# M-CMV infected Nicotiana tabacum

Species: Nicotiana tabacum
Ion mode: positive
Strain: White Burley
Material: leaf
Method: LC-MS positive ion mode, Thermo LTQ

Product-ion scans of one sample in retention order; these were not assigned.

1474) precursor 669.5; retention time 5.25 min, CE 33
344.4:3.2
345.4:28.5
346.4:100.0
347.5:4.3

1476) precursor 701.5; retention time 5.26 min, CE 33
395.3:10.4
396.2:2.2
497.4:100.0
498.4:20.9
599.3:3.0
683.3:4.1

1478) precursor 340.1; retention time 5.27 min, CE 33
137.1:3.2
177.2:6.3
195.2:3.6
203.2:11.8
213.0:2.1
221.3:2.7
229.2:7.3
243.3:19.6
247.2:2.2
259.2:2.9
261.2:40.0
269.3:13.5
287.2:64.9
304.3:22.8
305.4:9.8
312.3:5.1
322.1:100.0
323.3:3.6

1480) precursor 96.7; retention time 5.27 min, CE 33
95.8:100.0
96.9:32.0

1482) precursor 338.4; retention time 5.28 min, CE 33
109.0:2.1
111.0:2.8
135.1:5.2
142.1:2.6
149.2:5.6
156.0:2.2
163.1:4.6
167.2:2.2
170.2:3.4
177.1:3.9
184.2:4.1
191.2:3.8
198.3:4.8
205.2:2.8
209.1:2.0
212.2:6.2
219.2:2.4
223.1:2.1
226.2:7.0
240.4:6.8
254.2:7.8
268.3:6.3
282.3:5.4
301.2:4.4
303.2:69.8
304.3:5.5
319.2:4.0
321.4:100.0
322.3:6.5

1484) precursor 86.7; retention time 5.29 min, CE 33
86.0:11.7
86.9:100.0

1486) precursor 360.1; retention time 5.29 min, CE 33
163.0:18.6
343.0:100.0

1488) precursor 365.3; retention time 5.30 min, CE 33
243.1:100.0
244.2:8.8
319.4:3.3
333.3:3.1
346.9:4.1
348.0:2.7

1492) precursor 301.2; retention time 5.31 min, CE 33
171.0:8.6
189.0:2.1
245.1:100.0
246.1:7.6
255.3:5.7
269.3:3.0
283.2:11.9

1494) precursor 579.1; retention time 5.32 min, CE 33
301.2:100.0

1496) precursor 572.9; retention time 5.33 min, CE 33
265.2:10.4
268.5:6.8
291.3:6.1
293.3:24.2
294.5:10.5
295.5:6.6
301.4:37.5
302.4:5.4
356.1:5.2
364.6:5.3
378.3:4.8
383.3:9.9
392.3:4.7
425.8:9.3
437.0:10.9
444.1:6.9
465.7:5.9
485.5:7.2
497.2:13.9
504.0:6.8
511.6:8.0
513.2:5.8
515.3:8.2
516.1:6.1
518.8:7.4
525.3:100.0
526.4:52.2
527.6:10.6
537.7:4.6
539.2:4.8
539.9:6.6
541.2:20.4
543.6:9.2
553.5:20.5
554.4:6.9
555.5:24.2

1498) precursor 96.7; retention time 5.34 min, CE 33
95.9:100.0
96.9:27.8

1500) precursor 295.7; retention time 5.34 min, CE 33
121.0:2.2
137.1:2.6
151.1:2.0
169.2:2.1
193.0:2.1
217.2:2.9
218.9:2.1
221.1:3.8
226.9:89.5
232.9:30.3
233.8:4.1
235.0:3.1
238.8:3.2
241.3:2.9
249.3:8.9
250.2:2.1
250.9:14.6
253.3:3.6
259.1:4.4
263.2:20.2
264.6:2.4
267.3:4.0
268.3:2.5
275.4:3.2
277.3:100.0
278.2:10.4
279.4:2.6
280.9:4.6
282.7:2.1

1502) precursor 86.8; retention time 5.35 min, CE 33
85.9:7.0
86.9:100.0

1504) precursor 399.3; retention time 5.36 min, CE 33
199.0:30.8
299.2:100.0
300.3:2.9
342.3:2.4

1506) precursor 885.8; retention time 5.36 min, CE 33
283.0:27.6
284.1:2.3
547.4:51.2
548.4:16.7
575.4:2.4
579.4:4.3
603.6:6.0
606.3:3.8
607.5:100.0
608.6:27.5
625.7:5.8
857.8:16.2
858.8:8.2

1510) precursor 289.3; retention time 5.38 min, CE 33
122.9:2.5
133.2:3.3
135.0:3.3
161.2:2.8
187.1:2.0
189.2:2.2
191.0:2.7
201.3:3.5
205.2:2.6
215.2:4.9
229.2:3.3
231.2:19.3
245.3:7.3
271.3:100.0

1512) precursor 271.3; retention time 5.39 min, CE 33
81.0:5.1
95.1:11.2
105.0:5.9
107.0:7.9
109.0:13.0
119.0:22.7
120.9:14.9
123.0:13.7
131.1:3.2
133.0:24.3
135.0:19.6
137.2:4.7
145.2:11.4
147.1:36.7
149.0:22.5
159.1:27.1
161.1:41.9
163.1:25.0
173.1:30.9
174.2:3.4
175.0:27.7
176.4:3.1
177.1:28.8
187.1:54.4
188.3:3.4
189.2:27.1
191.3:7.5
201.1:62.5
202.2:4.1
203.2:3.3
215.1:100.0
216.2:6.6
229.2:47.1
230.4:3.3
243.1:16.1
253.2:5.2

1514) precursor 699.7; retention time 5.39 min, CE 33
365.2:5.3
421.2:3.2
537.4:100.0
538.5:28.5

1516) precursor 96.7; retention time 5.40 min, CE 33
95.9:100.0
96.9:24.5

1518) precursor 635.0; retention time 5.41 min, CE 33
267.2:4.1
281.5:5.3
298.6:4.0
313.3:2.6
327.4:3.2
329.4:100.0
341.6:2.4
363.2:6.9
374.9:6.1
375.6:6.3
420.8:3.3
450.8:2.8
453.6:2.7
455.8:6.9
462.3:4.6
489.3:5.0
491.3:2.8
499.2:7.7
549.3:2.4
561.8:3.0
567.1:5.3
573.6:3.7
575.7:3.8
588.7:5.0
589.5:4.4
590.9:2.6
597.8:4.4
601.2:3.9
602.5:5.5
603.6:9.4
604.5:9.8
606.5:5.4
615.7:3.3
616.8:8.5
617.6:21.7
618.5:9.5

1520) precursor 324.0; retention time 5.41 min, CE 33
98.9:3.6
99.9:23.9
113.2:12.0
128.1:5.5
173.1:4.9
190.7:5.5
218.2:6.1
220.2:7.0
221.3:12.0
223.3:7.0
225.2:7.8
227.3:4.3
234.3:7.0
235.5:6.5
243.8:3.7
250.0:9.4
257.9:6.4
259.4:7.9
260.7:9.3
261.4:5.9
262.7:7.5
265.3:3.6
277.4:7.0
280.4:14.7
281.4:6.8
287.3:15.0
288.4:17.5
291.1:11.0
292.0:4.6
295.4:5.2
297.4:8.9
304.7:8.4
305.4:49.5
306.4:100.0
307.3:5.7
308.3:7.9

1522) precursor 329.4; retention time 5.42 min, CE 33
110.8:2.1
287.2:7.5
293.3:3.0
311.3:100.0
312.4:24.5

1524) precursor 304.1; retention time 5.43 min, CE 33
111.0:2.1
199.0:21.7
285.6:2.8
286.9:100.0

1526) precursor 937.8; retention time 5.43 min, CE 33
405.3:2.8
497.6:4.5
519.5:7.0
659.6:69.8
660.7:20.1
681.6:100.0
682.6:29.9
775.7:10.5
776.8:4.9

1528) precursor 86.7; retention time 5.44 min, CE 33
85.9:7.5
86.9:100.0

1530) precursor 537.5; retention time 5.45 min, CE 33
184.9:18.8
186.2:3.1
203.1:88.0
204.1:10.3
244.1:2.1
259.0:73.7
260.3:5.5
261.2:2.6
281.1:50.6
282.0:5.4
283.1:5.5
287.4:2.4
298.3:8.1
299.1:22.4
300.1:2.5
312.9:4.5
331.3:2.4
357.4:3.8
374.2:2.4
375.4:74.6
376.4:18.7
429.3:3.3
477.6:2.1
478.8:5.0
481.5:8.3
491.6:3.8
501.6:5.2
503.2:35.7
504.3:20.3
505.1:13.4
506.0:2.2
518.9:100.0
520.0:25.3
521.0:12.5

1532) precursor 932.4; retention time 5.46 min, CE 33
287.0:88.3
288.0:4.2
313.4:26.3
317.3:3.9
335.4:21.9
465.5:4.2
485.5:7.5
573.7:49.7
591.5:100.0
593.5:18.1
594.6:11.1
621.6:4.2
631.7:3.1
633.6:3.1
647.5:7.4
652.6:9.8
653.5:47.0
654.6:19.8
667.9:4.5
674.7:4.3
684.6:3.2
735.7:6.7
793.5:3.0
794.8:4.8
858.0:4.4
858.7:3.4
862.3:7.1
871.6:5.4
872.8:4.0
886.7:3.5
895.8:3.4
898.8:12.2
899.8:8.3
912.9:6.2
913.7:9.6
914.9:4.3

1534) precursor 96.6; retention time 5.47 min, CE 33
95.8:100.0
96.9:24.2

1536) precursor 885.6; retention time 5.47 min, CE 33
283.2:3.8
547.5:54.2
548.5:14.7
575.5:4.0
579.5:5.7
607.4:100.0
608.5:22.1
853.7:8.8
854.8:3.8
857.8:18.3
858.9:7.7
